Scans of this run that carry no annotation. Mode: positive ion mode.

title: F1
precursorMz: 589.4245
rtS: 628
mz: [111.0782, 129.1039, 136.0682, 137.9948, 143.1178, 154.9254, 217.9176, 240.2002, 287.6848, 298.8976, 301.1390, 302.1367, 309.9537, 321.2747, 363.1108, 367.2512, 430.0851, 451.1020, 473.2250, 513.5905, 568.1503, 589.4274]
int: [8.3, 8.3, 7.4, 5.8, 6.6, 6.6, 6.5, 7.9, 6.5, 6.0, 6.8, 6.1, 6.3, 6.4, 6.0, 6.6, 6.9, 7.3, 6.2, 7.6, 6.1, 100.0]

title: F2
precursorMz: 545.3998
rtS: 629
mz: [123.0866, 138.1021, 166.0360, 228.9493, 240.9510, 244.0911, 244.9583, 245.0754, 266.1517, 269.9803, 300.9733, 300.9969, 322.7906, 340.9966, 351.2697, 367.1976, 393.9184, 403.2880, 487.2945, 500.2193, 540.9880, 545.3995]
int: [3.0, 2.8, 2.7, 2.7, 4.3, 3.1, 3.0, 4.1, 2.7, 2.8, 2.8, 2.8, 2.8, 2.7, 3.0, 3.0, 3.1, 3.4, 3.1, 3.6, 2.8, 100.0]

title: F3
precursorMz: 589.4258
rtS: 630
mz: [153.0679, 170.9979, 210.9307, 226.9410, 235.9491, 246.9972, 258.1128, 263.9512, 271.9743, 272.8411, 288.9740, 294.8936, 305.2645, 328.9551, 338.8563, 431.7518, 458.1901, 478.0279, 498.1178, 513.0947, 570.1226, 589.4265]
int: [8.4, 7.4, 7.0, 7.0, 7.1, 7.0, 7.1, 7.1, 8.1, 7.3, 8.5, 7.0, 7.0, 7.3, 7.0, 7.2, 7.4, 8.1, 8.4, 7.9, 7.8, 100.0]

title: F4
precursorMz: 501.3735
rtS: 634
mz: [125.9791, 141.0234, 142.9989, 161.0059, 169.0236, 184.0706, 211.0764, 245.0798, 263.1961, 279.1570, 287.1253, 295.9221, 304.1093, 307.0907, 317.9733, 324.1563, 342.1723, 385.7827, 387.2090, 415.1883, 430.2333, 501.3735]
int: [7.4, 6.0, 5.7, 5.7, 8.6, 7.0, 5.4, 5.8, 5.2, 5.3, 6.0, 7.1, 5.5, 5.9, 6.3, 5.4, 5.7, 5.4, 7.7, 7.3, 5.4, 100.0]

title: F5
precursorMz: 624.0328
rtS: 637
mz: [331.9541, 393.9704, 413.9763, 415.9720, 455.9865, 475.9917, 477.9877, 540.0045, 541.0068, 558.0151, 622.0287, 624.0309]
int: [2.0, 4.0, 3.1, 2.2, 3.2, 2.9, 5.2, 13.4, 2.2, 4.6, 100.0, 2.4]

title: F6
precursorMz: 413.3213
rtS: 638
mz: [115.0025, 123.1174, 124.0876, 134.0652, 139.1084, 151.1142, 153.0187, 176.1437, 188.9577, 197.9283, 200.1044, 203.0219, 212.0478, 228.0683, 243.0302, 250.9396, 259.0525, 301.8774, 314.7805, 331.1763, 353.7627, 413.3228]
int: [6.1, 6.0, 5.7, 6.3, 6.3, 7.8, 5.8, 6.0, 6.1, 6.4, 6.1, 6.2, 5.7, 10.2, 6.1, 7.2, 5.7, 5.7, 7.2, 5.8, 7.2, 100.0]

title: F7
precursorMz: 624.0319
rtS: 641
mz: [331.9530, 393.9692, 455.9875, 475.9926, 477.9887, 540.0038, 558.0167, 622.0289, 624.0344]
int: [2.3, 3.0, 2.9, 3.2, 5.5, 12.7, 4.2, 100.0, 3.5]

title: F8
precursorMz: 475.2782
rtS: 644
mz: [113.0016, 125.1347, 129.1016, 130.0587, 134.9818, 150.9505, 152.9254, 169.0237, 209.0199, 232.9361, 251.0434, 260.9597, 271.1038, 338.2383, 340.3007, 341.3030, 342.3093, 363.1713, 381.3002, 457.2644, 473.2588, 475.2766]
int: [10.6, 8.3, 6.3, 6.7, 38.2, 7.3, 6.6, 16.6, 13.2, 6.8, 8.5, 6.6, 6.3, 6.4, 8.6, 33.7, 13.9, 7.7, 15.0, 9.6, 34.6, 100.0]

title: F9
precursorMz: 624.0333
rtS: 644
mz: [393.9693, 415.9708, 455.9863, 475.9923, 477.9879, 540.0048, 558.0133, 622.0284, 624.0324]
int: [3.7, 2.3, 2.2, 2.8, 5.7, 12.7, 4.5, 100.0, 2.6]

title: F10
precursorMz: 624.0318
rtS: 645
mz: [393.9706, 415.9708, 455.9866, 475.9919, 477.9880, 540.0047, 541.0074, 558.0163, 622.0289, 624.0322]
int: [2.7, 2.6, 3.0, 3.3, 5.5, 15.6, 2.0, 4.4, 100.0, 2.8]

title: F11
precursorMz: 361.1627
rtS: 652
mz: [130.9980, 140.9856, 142.9775, 142.9982, 148.9868, 153.0193, 153.9898, 154.9985, 156.9934, 157.0119, 165.0197, 167.0011, 169.0103, 170.9924, 174.9875, 182.9920, 184.9818, 185.0086, 189.0016, 191.0081, 203.0135, 211.0222]
int: [65.0, 41.9, 41.1, 54.4, 58.0, 37.5, 41.6, 100.0, 49.3, 61.8, 45.6, 39.8, 54.1, 40.0, 41.6, 43.3, 41.1, 55.9, 40.6, 37.9, 37.7, 37.2]

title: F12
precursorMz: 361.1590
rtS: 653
mz: [130.9972, 139.0016, 140.9827, 142.9973, 151.0018, 152.9936, 153.0172, 154.9944, 157.0109, 166.9968, 169.0092, 170.9922, 174.9861, 181.0123, 182.9954, 184.9818, 185.0054, 189.0013, 191.0036, 198.9957, 209.0080, 211.0194]
int: [94.8, 45.6, 78.0, 52.6, 53.7, 48.1, 44.6, 61.1, 47.2, 60.7, 63.9, 55.0, 62.9, 80.6, 46.5, 48.5, 100.0, 88.3, 46.1, 51.7, 56.1, 49.1]

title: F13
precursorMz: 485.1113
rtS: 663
mz: [133.0983, 135.0775, 135.1168, 150.0459, 152.1496, 154.9947, 181.0046, 187.0472, 223.1244, 235.0341, 245.0673, 252.9242, 266.9275, 284.0372, 296.9899, 306.9514, 313.2690, 328.9444, 331.0351, 372.9104, 483.3667, 485.1095]
int: [12.0, 12.7, 11.8, 13.5, 12.0, 11.6, 11.4, 13.6, 12.0, 12.7, 11.4, 12.4, 21.6, 16.4, 15.7, 12.5, 11.8, 11.4, 14.6, 12.0, 12.4, 100.0]

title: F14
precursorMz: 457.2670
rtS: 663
mz: [109.0990, 112.9993, 166.9980, 169.0257, 171.0308, 182.1698, 191.0053, 207.0356, 209.0195, 214.0323, 214.9989, 244.0540, 253.0772, 258.0331, 258.1320, 315.9526, 341.3066, 342.3090, 343.3071, 383.2024, 393.0787, 457.2659]
int: [11.7, 31.4, 10.2, 100.0, 16.2, 11.5, 16.3, 11.1, 10.6, 11.3, 10.4, 10.6, 11.5, 12.0, 10.4, 11.8, 11.7, 53.0, 26.2, 10.8, 11.3, 40.0]

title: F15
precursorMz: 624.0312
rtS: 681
mz: [331.9524, 393.9703, 455.9859, 475.9915, 477.9867, 540.0047, 558.0151, 622.0286, 624.0343]
int: [2.2, 2.2, 2.7, 3.1, 4.6, 13.1, 4.0, 100.0, 2.4]

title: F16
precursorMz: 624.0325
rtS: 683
mz: [393.9709, 413.9743, 455.9867, 475.9926, 477.9870, 540.0052, 558.0150, 622.0288, 624.0314]
int: [3.0, 2.0, 2.4, 2.4, 4.3, 11.4, 3.3, 100.0, 2.7]

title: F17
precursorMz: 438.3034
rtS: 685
mz: [94.9905, 97.9689, 112.9995, 113.9732, 115.0018, 126.0751, 139.0101, 141.9609, 159.9727, 160.1270, 169.0253, 170.0001, 170.0291, 175.0066, 177.0067, 232.0724, 301.7983, 310.1543, 327.2928, 331.1721, 349.1832, 351.1769]
int: [7.4, 5.7, 99.1, 5.4, 7.0, 4.2, 7.2, 6.2, 6.1, 4.6, 100.0, 5.6, 13.7, 6.7, 4.6, 4.7, 4.2, 7.6, 6.0, 6.2, 5.6, 4.5]

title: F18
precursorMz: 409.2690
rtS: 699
mz: [84.8857, 112.9991, 120.0426, 126.9807, 127.0054, 139.0148, 142.9990, 155.0092, 167.0367, 169.0258, 169.0506, 170.9954, 171.0320, 177.9902, 184.0711, 185.0134, 189.0056, 189.0864, 199.0056, 229.1215, 272.9892, 407.2567]
int: [11.4, 77.5, 11.1, 10.9, 11.3, 17.8, 16.5, 10.8, 10.1, 100.0, 17.5, 10.8, 10.4, 10.8, 10.4, 10.6, 10.1, 10.8, 10.3, 11.6, 13.7, 10.8]

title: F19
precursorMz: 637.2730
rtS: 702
mz: [119.0785, 147.1096, 163.0071, 189.1541, 227.0407, 239.0337, 295.0925, 337.0064, 338.0087, 393.0677, 394.0723, 395.0664, 469.0957, 470.0960, 495.2146, 525.1534, 526.1558, 579.6890, 581.2139, 582.2182, 583.2147, 637.2706]
int: [4.4, 13.6, 4.7, 8.9, 5.2, 10.8, 7.4, 46.5, 10.4, 37.5, 13.8, 5.4, 11.1, 4.9, 5.3, 42.8, 11.3, 4.6, 100.0, 44.7, 10.7, 46.9]

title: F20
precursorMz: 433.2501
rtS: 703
mz: [95.0781, 98.8535, 109.1001, 112.9942, 139.1020, 151.9318, 169.0172, 170.0250, 172.9999, 190.8692, 237.0586, 247.0359, 249.2150, 261.9600, 318.2422, 331.1519, 339.2043, 343.6951, 350.0923, 390.3461, 393.1314, 431.2309]
int: [7.3, 6.4, 5.8, 68.2, 5.8, 7.1, 100.0, 12.8, 6.4, 5.9, 5.5, 5.7, 6.5, 5.6, 5.8, 6.6, 5.4, 5.7, 6.2, 5.8, 5.8, 8.1]

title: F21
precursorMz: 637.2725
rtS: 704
mz: [147.1092, 163.0057, 189.1520, 227.0369, 239.0331, 295.0956, 337.0060, 338.0099, 351.1491, 355.0111, 393.0650, 394.0685, 449.1257, 469.0943, 470.0923, 525.1521, 526.1542, 527.1619, 581.2120, 582.2149, 583.2146, 637.2720]
int: [9.3, 3.6, 2.7, 6.0, 7.7, 4.4, 36.0, 8.4, 3.7, 2.9, 58.3, 7.6, 4.2, 7.6, 2.7, 37.5, 17.0, 3.3, 100.0, 34.8, 9.7, 40.2]

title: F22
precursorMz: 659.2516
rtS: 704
mz: [122.0946, 144.0635, 149.0176, 168.0007, 181.0385, 226.0504, 235.1628, 240.8356, 300.1353, 330.2129, 336.1460, 354.1680, 373.8599, 378.3083, 386.2675, 392.1611, 443.5272, 487.7491, 566.0914, 582.2084, 615.5401, 659.2495]
int: [4.7, 5.0, 5.0, 4.7, 4.4, 4.4, 5.0, 4.2, 4.7, 4.4, 7.5, 4.4, 4.8, 4.8, 4.4, 5.5, 4.2, 4.3, 4.7, 5.8, 4.3, 100.0]

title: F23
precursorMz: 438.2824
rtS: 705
mz: [81.9029, 112.9942, 139.0095, 139.9915, 141.9567, 155.0058, 169.0170, 170.0202, 171.0194, 171.0868, 174.9783, 184.9777, 188.0207, 197.0639, 220.0422, 252.0685, 298.9756, 299.8045, 315.1476, 327.2664, 331.1924, 397.2635]
int: [3.2, 87.1, 5.7, 3.2, 3.9, 3.1, 100.0, 13.4, 2.9, 3.0, 8.9, 5.8, 3.1, 3.0, 3.0, 3.2, 3.2, 3.1, 3.0, 4.1, 3.5, 3.1]

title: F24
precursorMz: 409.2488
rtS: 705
mz: [97.9640, 112.9942, 113.9589, 124.9999, 140.9881, 147.1054, 153.0112, 169.0166, 170.9913, 173.1249, 175.0078, 175.0920, 184.9784, 188.0397, 234.0241, 253.0730, 313.0459, 318.9402, 327.1602, 339.2145, 347.1333, 347.8559]
int: [10.4, 51.2, 9.9, 10.6, 8.9, 8.5, 9.9, 100.0, 8.5, 10.6, 11.8, 9.9, 8.7, 9.1, 8.8, 8.7, 13.2, 9.8, 9.1, 9.5, 8.9, 9.3]

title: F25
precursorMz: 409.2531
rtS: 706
mz: [112.9958, 125.0013, 127.0004, 139.0118, 143.0030, 145.0114, 145.0976, 147.1110, 158.9911, 169.0181, 179.0242, 184.0635, 184.9771, 185.0015, 198.9941, 255.0783, 260.9755, 264.2546, 300.0247, 339.2096, 345.1698, 350.0952]
int: [90.6, 10.3, 10.0, 10.6, 11.6, 10.0, 10.6, 9.8, 14.4, 100.0, 10.0, 19.5, 10.6, 10.0, 11.6, 10.5, 10.0, 10.9, 10.2, 13.6, 11.4, 12.8]

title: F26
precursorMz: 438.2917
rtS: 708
mz: [94.9846, 97.1180, 111.8536, 112.9965, 120.0501, 127.9843, 139.0118, 140.9746, 141.9545, 152.9924, 159.9668, 169.0203, 170.0208, 171.0244, 188.9995, 210.0840, 221.0742, 244.9454, 268.9926, 298.9442, 314.1515, 350.2772]
int: [5.3, 3.7, 3.7, 70.7, 2.9, 2.8, 3.4, 3.0, 7.3, 2.7, 5.1, 100.0, 10.2, 2.7, 3.0, 3.1, 2.8, 4.2, 3.1, 3.0, 3.0, 3.0]

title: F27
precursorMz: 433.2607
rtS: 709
mz: [112.9965, 113.0199, 116.9781, 123.1149, 155.0062, 157.0122, 169.0226, 170.0277, 173.0117, 212.0405, 212.1447, 282.1227, 288.9612, 306.8020, 313.1612, 315.7798, 323.0624, 331.1691, 332.2045, 349.1852, 418.2044, 431.2477]
int: [100.0, 7.2, 5.8, 7.5, 6.1, 5.4, 97.6, 13.8, 6.9, 6.0, 5.6, 6.1, 5.7, 5.5, 8.7, 6.9, 6.5, 5.8, 7.0, 8.2, 5.8, 6.0]

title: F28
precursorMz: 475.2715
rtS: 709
mz: [112.9965, 134.9796, 142.9460, 209.0122, 230.9030, 251.0405, 252.0418, 258.9223, 272.1791, 285.2462, 307.1024, 308.1035, 339.2797, 341.2970, 342.3047, 363.1620, 364.1684, 367.3091, 381.2889, 395.1006, 473.2530, 475.2677]
int: [19.8, 47.6, 13.3, 24.8, 11.2, 100.0, 28.9, 11.7, 11.2, 11.7, 57.7, 14.7, 22.8, 24.5, 13.3, 61.0, 12.6, 14.4, 12.0, 17.7, 46.3, 70.2]

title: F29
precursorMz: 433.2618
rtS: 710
mz: [94.9884, 112.9972, 118.9778, 139.0119, 149.0684, 149.1267, 158.9883, 159.1120, 169.0219, 170.0265, 190.9984, 208.1116, 209.8961, 213.1222, 230.0680, 306.9877, 326.9588, 330.7725, 337.0052, 346.0193, 351.9531, 431.2501]
int: [5.3, 82.8, 5.3, 6.8, 5.5, 5.8, 8.3, 5.3, 100.0, 12.5, 5.4, 5.5, 5.6, 5.5, 6.3, 5.5, 5.5, 5.5, 5.4, 5.9, 6.0, 14.6]

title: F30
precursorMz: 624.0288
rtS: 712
mz: [393.9658, 455.9818, 475.9885, 477.9848, 540.0009, 558.0115, 622.0241, 624.0268]
int: [2.9, 3.3, 3.2, 4.4, 12.8, 5.4, 100.0, 2.9]

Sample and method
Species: Homo sapiens
Mass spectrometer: maXis
Study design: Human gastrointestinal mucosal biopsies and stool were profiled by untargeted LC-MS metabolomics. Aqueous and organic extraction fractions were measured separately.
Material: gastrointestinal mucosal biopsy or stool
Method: aqueous extract, maXis
Study: Human dataset
